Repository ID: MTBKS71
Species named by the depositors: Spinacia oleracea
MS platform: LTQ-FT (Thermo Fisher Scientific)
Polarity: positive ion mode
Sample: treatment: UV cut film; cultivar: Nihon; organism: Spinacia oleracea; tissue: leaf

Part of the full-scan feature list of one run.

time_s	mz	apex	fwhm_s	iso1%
2484	552.852	1.7e4	22	-
2486	1133.747	1.9e4	87	-
2486	810.602	1.2e4	321	-
2486	460.712	1.2e4	34	-
2486	712.052	9.1e3	17	122
2488	595.289	2.3e4	20	36
2488	614.293	1.6e4	17	-
2488	921.429	1.1e4	11	-
2489	614.277	2.0e4	22	-
2489	368.570	8.4e3	13	-
2491	308.001	2.1e4	12	-
2493	691.074	1.7e4	20	-
2493	551.855	9.6e3	69	45
2495	552.842	1.3e4	8	-
2497	691.037	1.4e4	16	-
2497	552.826	1.0e4	10	-
2497	253.535	9.2e3	109	-
2498	921.368	9.4e3	5	-
2500	552.836	1.3e4	25	-
2501	194.475	1.3e4	6	36
2501	833.520	1.3e4	55	-
2501	552.865	1.2e4	20	-
2501	1105.687	1.1e4	16	-
2501	425.281	9.9e3	28	-
2501	502.606	9.4e3	6	-
2503	583.401	2.6e4	13	45
2503	614.294	1.2e4	11	-
2504	350.117	2.3e4	23	-
2504	599.411	2.2e4	14	49
2504	460.697	9.7e3	16	-
2506	291.707	2.2e4	11	29
2506	309.998	1.7e4	36	-
2506	551.353	1.5e4	37	-
2506	789.782	1.3e4	18	-
2506	615.405	7.9e3	64	-
2508	691.062	1.6e4	13	-
2508	425.290	1.6e4	10	30
2508	315.093	8.5e3	10	-
2509	293.212	1.0e4	8	-
2511	552.857	1.3e4	33	-
2511	502.596	9.6e3	9	-
2513	788.606	1.2e4	33	-
2513	921.414	9.9e3	25	-
2516	681.407	2.7e4	17	40
2516	541.617	1.1e4	32	-
2518	691.085	1.7e4	9	-
2518	614.300	1.6e4	15	-
2518	1382.132	1.1e4	12	-
2518	502.611	9.4e3	10	-
2518	460.727	8.9e3	9	-
2518	394.911	8.9e3	9	-
2519	236.184	2.0e4	7	-
2519	698.434	1.8e4	19	35
2521	253.535	8.9e3	10	-
2523	541.282	2.2e4	17	-
2523	614.313	1.7e4	15	-
2523	789.824	1.5e4	22	-
2523	552.883	1.3e4	15	-
2523	394.920	1.2e4	12	-
2523	460.738	1.0e4	12	-
2524	551.353	1.5e4	10	-
2526	236.184	2.1e4	8	-
2526	308.001	1.8e4	10	21
2526	691.067	1.6e4	12	-
2526	253.535	8.5e3	11	-
2529	350.117	2.6e4	44	-
2529	1128.619	1.3e4	16	74
2529	614.329	8.7e3	8	-
2529	425.304	8.6e3	8	-
2529	552.895	8.5e3	32	-
2529	394.925	8.4e3	8	-
2529	650.441	8.2e3	50	-
2529	691.116	7.9e3	13	-
2531	552.875	1.6e4	27	-
2531	520.329	1.3e4	16	-
2531	1279.922	1.2e4	11	83
2531	502.617	1.2e4	15	-
2531	394.915	1.1e4	28	-
2531	552.886	1.1e4	22	-
2531	425.293	1.1e4	15	-
2533	691.097	1.9e4	25	-
2534	614.304	1.9e4	22	-
2534	309.998	1.5e4	13	-
2534	1105.735	1.1e4	18	-
2534	460.731	1.1e4	17	-
2534	368.591	7.9e3	15	-
2536	541.282	2.1e4	22	-
2536	522.284	1.8e4	15	27
2536	762.494	1.2e4	44	-
2541	504.310	1.1e4	12	-
2541	381.036	1.1e4	22	-
2541	788.601	8.7e3	20	-
2543	394.910	9.1e3	23	-
2548	833.520	1.4e4	156	47
2548	405.207	8.1e3	217	-
2550	541.282	2.4e4	27	-
2551	502.607	1.3e4	27	-
2551	368.579	8.5e3	49	-
2553	394.900	1.0e4	10	-
2553	921.403	9.6e3	17	-
